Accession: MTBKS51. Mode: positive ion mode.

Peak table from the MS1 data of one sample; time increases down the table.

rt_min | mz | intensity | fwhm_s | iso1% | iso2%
15.44 | 658.491 | 1.0e2 | 34 | - | -
15.44 | 591.538 | 9.6e1 | 6 | - | -
15.44 | 575.507 | 9.1e1 | 5 | - | -
15.44 | 477.400 | 6.7e1 | 17 | - | -
15.44 | 670.596 | 5.7e1 | 4 | - | -
15.44 | 647.602 | 5.3e1 | 4 | - | -
15.44 | 515.425 | 5.1e1 | 2 | - | -
15.44 | 426.398 | 5.0e1 | 12 | - | -
15.44 | 583.571 | 4.6e1 | 5 | - | -
15.44 | 663.633 | 4.1e1 | 3 | - | -
15.44 | 149.944 | 3.9e1 | 5 | - | -
15.45 | 512.394 | 8.0e1 | 3 | - | -
15.45 | 609.592 | 6.6e1 | 6 | - | -
15.45 | 485.370 | 6.5e1 | 5 | - | -
15.45 | 146.981 | 5.9e1 | 26 | - | -
15.45 | 657.589 | 4.9e1 | 6 | - | -
15.45 | 661.621 | 4.9e1 | 12 | - | -
15.45 | 555.448 | 4.6e1 | 4 | - | -
15.45 | 678.647 | 4.1e1 | 6 | - | -
15.45 | 623.491 | 3.5e1 | 4 | - | -
15.46 | 527.417 | 6.5e1 | 14 | - | -
15.46 | 380.320 | 5.9e1 | 14 | - | -
15.46 | 651.636 | 4.3e1 | 10 | - | -
15.46 | 678.241 | 4.3e1 | 8 | - | -
15.46 | 533.337 | 3.8e1 | 8 | - | -
15.46 | 671.583 | 3.6e1 | 6 | - | -
15.47 | 470.458 | 1.3e2 | 41 | - | -
15.47 | 581.553 | 8.1e1 | 4 | - | -
15.47 | 485.475 | 6.6e1 | 12 | - | -
15.47 | 408.355 | 6.2e1 | 10 | - | -
15.47 | 635.603 | 6.0e1 | 4 | - | -
15.47 | 489.408 | 5.7e1 | 5 | - | -
15.47 | 472.463 | 5.1e1 | 6 | - | -
15.47 | 617.570 | 4.6e1 | 7 | - | -
15.47 | 704.686 | 4.1e1 | 3 | - | -
15.47 | 675.630 | 4.0e1 | 7 | - | -
15.47 | 584.478 | 1.1e2 | 15 | 53 | -
15.47 | 271.272 | 1.0e2 | 8 | - | -
15.47 | 610.602 | 8.2e1 | 5 | - | -
15.47 | 621.587 | 8.0e1 | 15 | - | -
